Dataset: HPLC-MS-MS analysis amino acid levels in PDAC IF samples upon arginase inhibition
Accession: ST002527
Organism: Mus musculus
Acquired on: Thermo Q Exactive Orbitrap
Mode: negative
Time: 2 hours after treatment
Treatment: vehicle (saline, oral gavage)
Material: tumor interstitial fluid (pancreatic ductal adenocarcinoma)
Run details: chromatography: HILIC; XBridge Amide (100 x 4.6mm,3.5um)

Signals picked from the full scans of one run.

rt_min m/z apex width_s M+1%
7.56 312.047 7.4e4 10 -
7.56 197.067 6.7e4 13 -
7.56 233.030 5.8e4 50 -
7.56 153.031 5.7e4 10 -
7.56 282.045 4.7e4 9 -
7.58 153.054 7.3e5 12 -
7.58 156.053 7.0e5 10 -
7.58 89.047 6.8e5 9 -
7.58 236.061 2.8e5 12 -
7.58 252.035 2.5e5 10 -
7.58 230.047 2.4e5 10 -
7.58 246.021 2.2e5 12 -
7.58 206.002 1.3e5 12 -
7.58 184.020 9.3e4 12 -
7.58 286.078 6.2e4 6 -
7.58 306.033 6.0e4 10 -
7.58 241.031 5.1e4 24 -
7.58 244.023 4.3e4 17 -
7.58 171.103 4.2e4 23 -
7.58 61.020 2.9e4 7 -
7.61 87.045 3.3e5 9 -
7.61 241.093 3.0e5 13 -
7.61 375.148 1.4e5 10 -
7.61 369.134 1.1e5 10 -
7.61 125.900 1.0e5 17 -
7.61 292.092 8.3e4 9 -
7.61 328.074 7.4e4 9 -
7.61 244.031 6.4e4 10 -
7.61 105.051 5.3e4 10 -
7.61 322.061 4.9e4 9 -
7.61 157.087 4.7e4 54 -
7.61 149.041 4.1e4 9 -
7.61 157.062 3.9e4 10 -
7.61 202.026 3.6e4 7 -
7.63 306.126 2.4e5 7 -
7.63 124.040 2.3e5 26 -
7.63 227.077 1.9e5 6 -
7.63 300.112 1.7e5 7 -
7.63 296.099 1.4e5 12 -
7.63 155.057 1.4e5 10 -
7.63 134.865 1.3e5 22 -
7.63 299.006 1.3e5 22 -
7.63 162.077 1.1e5 12 -
7.63 130.015 1.0e5 19 -
7.63 100.040 8.9e4 16 -
7.63 340.125 8.4e4 14 -
7.63 314.980 7.2e4 24 -
7.63 132.967 7.2e4 9 -
7.63 188.020 6.2e4 16 -
7.63 328.023 5.4e4 9 -
7.63 243.135 4.9e4 22 -
7.63 280.237 4.5e4 12 -
7.63 196.994 3.7e4 16 -
7.63 88.820 3.6e4 16 -
7.65 116.972 7.4e5 26 -
7.65 94.925 6.6e5 9 -
7.65 176.093 5.6e5 9 -
7.65 210.983 4.7e5 29 -
7.65 218.103 3.1e5 10 -
7.65 172.030 2.8e5 7 -
7.65 135.895 2.7e5 13 -
7.65 118.970 2.4e5 26 -
7.65 192.959 2.2e5 26 -
7.65 152.048 2.2e5 9 -
7.65 126.905 2.0e5 29 -
7.65 126.998 1.9e5 13 -
7.65 214.996 1.5e5 33 -
7.65 211.082 1.5e5 13 -
7.65 249.079 1.5e5 7 -
7.65 72.993 1.4e5 14 -
7.65 286.912 1.3e5 19 -
7.65 159.011 1.3e5 6 -
7.65 135.971 1.2e5 26 -
7.65 126.020 1.1e5 14 -
7.65 209.934 1.1e5 31 -
7.65 88.852 1.0e5 12 -
7.65 194.956 8.5e4 16 -
7.65 174.077 7.9e4 9 -
7.65 158.046 7.8e4 7 -
7.65 89.201 7.7e4 9 -
7.65 130.059 7.7e4 27 -
7.65 183.007 7.7e4 36 -
7.65 201.017 7.2e4 19 -
7.65 89.087 7.1e4 9 -
7.65 211.001 5.9e4 10 -
7.65 189.000 5.7e4 24 -
7.65 288.986 5.2e4 12 -
7.65 162.053 4.4e4 6 -
7.65 138.020 4.1e4 12 -
7.65 181.014 4.1e4 10 -
7.65 206.031 3.8e4 24 -
7.65 86.025 3.8e4 9 -
7.68 132.946 2.9e5 26 -
7.68 280.104 1.7e5 10 -
7.68 349.126 1.6e5 10 -
7.68 144.030 1.5e5 13 -
7.68 249.025 8.5e4 9 -
7.68 267.036 7.7e4 9 -
7.68 213.044 7.7e4 10 -
7.68 235.974 6.5e4 24 -
7.68 203.023 6.0e4 34 -
7.68 159.030 5.6e4 10 -
7.68 158.939 4.4e4 14 -
7.68 304.237 4.1e4 16 -
7.70 136.892 7.6e5 7 -
7.70 96.970 6.9e5 17 -
7.70 110.899 6.6e5 9 -
7.70 164.012 4.2e5 9 -
7.70 128.030 1.7e5 7 -
7.70 157.037 1.0e5 14 -
7.70 168.914 9.3e4 12 -
7.70 104.035 7.7e4 45 -
7.70 161.009 6.7e4 29 -
7.70 199.073 6.0e4 9 -
7.70 83.014 4.0e4 20 -
7.70 86.000 3.3e4 10 -
7.73 185.994 1.1e5 11 -
7.73 266.071 9.8e4 22 -
7.73 141.023 9.4e4 16 -
7.73 128.074 7.4e4 11 -
7.73 128.089 6.7e4 10 -
7.73 234.976 4.9e4 33 -
7.73 127.999 4.3e4 16 -
7.75 201.026 3.5e5 29 14
7.75 288.071 2.6e5 10 -
7.75 208.119 2.5e5 10 -
7.75 320.063 1.3e5 11 -
7.75 210.038 1.2e5 7 -
7.75 302.052 1.2e5 10 -
7.75 238.994 1.1e5 16 -
7.75 248.053 8.4e4 7 -
7.75 257.078 8.3e4 6 -
7.75 409.124 7.8e4 6 -
7.75 302.001 6.8e4 9 -
7.75 252.145 5.0e4 16 -
7.75 141.079 3.4e4 10 -
7.78 89.047 6.5e5 11 -
7.78 187.073 5.1e5 9 -
7.78 125.001 3.6e5 4 -
7.78 217.108 2.8e5 64 -
7.78 250.982 1.9e5 20 -
7.78 116.067 1.8e5 10 -
7.78 264.027 1.4e5 9 -
7.78 262.070 1.4e5 10 -
7.78 174.046 1.4e5 6 -
7.78 166.009 1.3e5 9 -
7.78 226.071 1.3e5 7 -
7.78 134.944 1.1e5 24 -
7.78 129.032 9.9e4 11 -
7.78 253.999 8.5e4 6 -
7.78 156.998 7.5e4 22 -
7.78 223.997 7.5e4 29 -
7.78 198.090 7.3e4 9 -
7.78 133.046 5.8e4 6 -
7.78 238.025 5.7e4 6 -
7.78 172.070 5.1e4 7 -
7.78 158.119 4.9e4 11 -
7.80 89.002 6.6e5 9 -
7.80 189.091 5.4e5 11 -
7.80 308.099 3.0e5 11 -
7.80 214.049 2.9e5 10 -
7.80 272.097 2.1e5 9 -
7.80 236.078 1.7e5 9 -
7.80 204.088 1.7e5 10 -
7.80 278.044 1.7e5 10 -
7.80 223.020 1.6e5 20 -
7.80 172.958 1.6e5 24 -
7.80 365.121 1.4e5 7 -
7.80 220.063 1.4e5 10 -
7.80 68.014 1.3e5 39 -
7.80 127.051 1.1e5 16 -
7.80 326.110 9.2e4 26 -
7.80 208.073 9.1e4 9 -
7.80 141.021 7.3e4 14 -
7.80 216.099 5.4e4 6 -
7.80 220.996 5.4e4 33 -
7.80 353.215 5.0e4 6 -
7.80 127.077 4.9e4 9 -
7.80 95.025 3.7e4 7 -
7.80 140.971 3.5e4 7 -
7.80 327.233 3.4e4 23 -
7.82 187.098 6.3e5 11 8
7.82 198.075 3.4e5 10 -
7.82 181.966 1.8e5 20 -
7.82 196.073 1.7e5 10 -
7.82 175.001 1.5e5 30 -
7.82 212.060 1.1e5 6 -
7.82 286.082 9.2e4 9 -
7.82 254.107 8.6e4 9 -
7.82 138.988 8.0e4 13 -
7.82 126.056 7.2e4 37 -
7.82 144.046 5.3e4 103 -
7.82 260.121 4.7e4 7 -
7.82 280.075 4.1e4 7 -
7.85 124.001 6.0e5 10 -
7.85 361.093 3.3e5 7 -
7.85 352.122 1.6e5 10 -
7.85 192.034 9.5e4 11 -
7.85 120.079 8.3e4 16 -
7.85 353.065 7.8e4 6 -
7.85 337.091 5.8e4 6 -
7.85 192.098 5.8e4 10 -
7.85 119.025 4.7e4 27 -
7.87 116.068 3.5e5 11 -
7.87 124.000 2.1e5 11 -
7.87 116.105 1.4e5 13 -
7.87 117.069 1.3e5 11 -
7.87 116.117 1.3e5 7 -
7.87 116.038 1.2e5 14 -
7.87 116.057 8.9e4 16 -
7.87 223.138 8.2e4 14 -
7.87 122.123 8.0e4 9 -
7.87 282.252 7.6e4 36 -
7.87 122.136 7.5e4 9 -
7.87 116.078 7.3e4 7 -
7.87 207.969 6.7e4 14 -
7.87 298.024 6.5e4 11 -
7.87 433.975 6.4e4 13 -
7.87 116.203 5.6e4 7 -
7.87 79.955 4.7e4 17 -
7.87 145.087 4.5e4 9 -
7.87 112.023 4.3e4 73 -
7.87 180.088 3.6e4 17 -
7.89 89.034 4.5e5 16 -
7.89 297.973 2.9e5 7 -
7.89 281.997 1.8e5 13 -
7.89 134.028 1.5e5 11 -
7.89 304.034 1.1e5 9 -
7.89 199.969 1.0e5 6 -
7.89 116.086 9.9e4 16 -
7.89 272.999 8.4e4 10 -
7.89 128.007 6.0e4 10 -
7.89 159.103 5.0e4 57 -
7.89 115.940 4.8e4 10 -
7.89 158.046 4.7e4 9 -
7.89 236.021 4.6e4 14 -
7.89 166.029 3.7e4 11 -
7.92 271.004 7.4e5 14 -
7.92 221.984 6.1e5 16 -
7.92 89.002 5.8e5 24 -
7.92 287.052 5.8e5 9 13
7.92 163.025 4.1e5 16 -
7.92 253.093 2.9e5 10 -
7.92 288.975 1.5e5 10 -
7.92 193.072 1.4e5 11 -
7.92 173.057 1.3e5 7 -
7.92 334.082 1.2e5 11 -
7.92 316.035 1.1e5 7 -
7.92 374.037 8.7e4 7 -
7.92 191.995 8.2e4 14 -
7.92 132.030 7.5e4 14 -
7.92 346.990 7.5e4 11 -
7.92 123.723 7.2e4 9 -
7.92 223.982 4.6e4 11 -
7.92 63.962 4.2e4 6 -
7.92 449.949 3.9e4 13 -
7.94 131.046 5.6e5 9 -
7.94 134.895 4.9e5 9 -
7.94 187.042 3.3e5 7 -
7.94 106.981 1.3e5 9 -
7.94 499.052 1.2e5 7 -
7.94 139.051 1.1e5 10 -
7.94 171.067 1.1e5 29 -
7.94 411.994 7.0e4 10 -
7.94 199.937 6.2e4 20 -
7.94 251.995 6.2e4 14 -
7.94 208.006 3.9e4 14 -
7.97 123.992 3.4e5 9 -
7.97 92.034 2.3e5 7 -
7.97 193.036 3.7e4 10 -
7.99 89.016 3.6e5 17 -
7.99 124.024 3.2e5 7 -
7.99 173.082 2.5e5 13 -
7.99 158.912 1.4e5 19 -
7.99 124.653 8.0e4 10 -
7.99 123.366 7.1e4 10 -
7.99 167.878 7.0e4 32 -
8.01 89.035 5.1e5 7 -
8.01 89.055 5.0e5 13 -
8.01 306.087 4.5e5 9 -
8.01 135.023 1.7e5 10 -
8.01 119.976 1.3e5 11 -
8.01 325.095 1.2e5 7 -
8.01 259.130 9.2e4 11 -
8.01 125.900 8.7e4 23 -
8.01 115.053 6.7e4 13 -
8.01 100.004 6.2e4 27 -
8.01 247.040 6.2e4 10 -
8.01 169.877 5.9e4 32 -
8.01 189.040 4.1e4 7 -
8.01 368.982 3.2e4 10 -
8.04 317.109 2.1e5 7 -
8.04 271.104 1.8e5 10 -
8.04 197.940 1.8e5 7 -
8.04 159.066 1.5e5 29 -
8.04 160.912 1.5e5 14 -
8.04 369.121 1.3e5 10 -
8.04 285.083 1.2e5 12 -
8.04 212.033 1.2e5 9 -
8.04 175.061 1.0e5 23 -
8.04 119.073 9.3e4 9 -
8.04 130.958 7.2e4 13 -
8.04 189.077 5.9e4 36 -
8.04 122.074 5.0e4 10 -
8.06 159.030 3.8e5 10 -
8.06 119.067 3.4e5 12 -
8.06 92.035 2.3e5 23 -
8.06 323.079 2.1e5 13 -
8.06 196.059 1.5e5 7 -
8.06 241.093 8.3e4 9 -
8.06 322.083 7.2e4 13 -
8.06 183.963 6.6e4 17 -
8.06 353.097 5.9e4 9 -
8.06 88.963 4.4e4 26 -
8.08 128.072 1.5e5 26 -
8.11 294.120 3.8e5 9 -
8.11 215.021 3.1e5 11 -
8.11 300.133 2.1e5 6 -
8.11 224.023 1.1e5 9 -
8.11 296.135 1.0e5 14 -
8.11 329.110 7.0e4 10 -
8.11 61.020 2.9e4 9 -
8.13 125.024 3.6e5 7 -
8.13 179.047 3.0e5 6 -
8.13 98.007 1.4e5 11 -
8.13 116.929 1.1e5 26 -
8.13 277.051 9.0e4 14 -
8.13 156.998 8.8e4 13 -
8.13 214.914 8.3e4 17 -
8.13 179.083 8.2e4 11 -
8.13 435.032 6.1e4 14 -
8.13 302.149 5.9e4 9 -
8.13 282.119 4.0e4 9 -
8.13 83.051 2.9e4 11 -
8.16 204.033 1.5e5 7 -
8.16 87.045 1.1e5 14 -
8.16 264.058 1.1e5 13 -
8.16 97.029 8.9e4 14 -
8.16 135.012 7.9e4 13 -
8.16 124.015 7.5e4 7 -
8.16 222.111 7.4e4 6 -
8.16 127.040 6.4e4 55 -
8.16 179.307 4.9e4 7 -
8.16 283.103 4.5e4 11 -
8.16 326.059 3.9e4 9 -
8.16 187.061 3.8e4 24 -
8.16 217.115 3.8e4 14 -
8.16 216.994 2.9e4 22 -
8.18 359.120 4.4e5 9 -
8.18 347.085 4.1e5 9 -
8.18 89.015 3.1e5 7 -
8.18 408.145 2.8e5 10 -
8.18 95.014 2.7e5 11 -
8.18 335.050 2.2e5 9 -
8.18 275.054 2.1e5 19 -
8.18 168.019 1.8e5 10 -
8.18 139.026 1.3e5 10 -
8.18 217.019 1.3e5 11 -
8.18 107.035 1.2e5 11 -
8.18 136.991 8.3e4 60 -
8.18 183.016 8.2e4 7 -
8.18 294.029 8.0e4 11 -
8.18 290.088 6.6e4 17 -
8.18 313.010 6.2e4 13 -
8.18 310.151 6.2e4 11 -
8.18 255.072 6.1e4 13 -
8.18 216.943 4.9e4 11 -
8.18 311.098 4.9e4 9 -
8.18 217.149 3.8e4 11 -
8.18 264.998 3.8e4 6 -
8.18 75.022 3.5e4 27 -
8.20 145.014 7.1e5 10 -
8.20 309.083 4.8e5 10 21
8.20 366.110 4.8e5 10 -
8.20 337.055 4.5e5 14 20
8.20 102.056 3.7e5 16 -
8.20 321.081 2.5e5 13 -
8.20 209.030 2.4e5 16 -
8.20 279.233 2.1e5 119 -
8.20 83.014 1.9e5 13 -
8.20 169.008 1.5e5 11 -
8.20 205.053 1.4e5 11 -
8.20 283.030 1.3e5 13 -
8.20 371.084 1.3e5 16 -
8.20 99.045 1.3e5 13 -
8.20 218.067 1.1e5 9 -
8.20 277.033 1.0e5 14 -
8.20 341.109 8.6e4 7 -
8.20 254.968 7.4e4 19 -
8.20 419.058 7.1e4 13 -
8.20 116.062 4.1e4 13 -
8.20 180.042 3.8e4 46 -
8.20 267.072 3.0e4 13 -
8.23 116.973 7.5e5 19 -
8.23 89.048 4.8e5 24 -
8.23 132.946 3.4e5 21 -
8.23 222.062 2.2e5 13 -
8.23 207.051 1.8e5 19 -
8.23 187.109 1.5e5 9 -
8.23 300.076 1.2e5 7 -
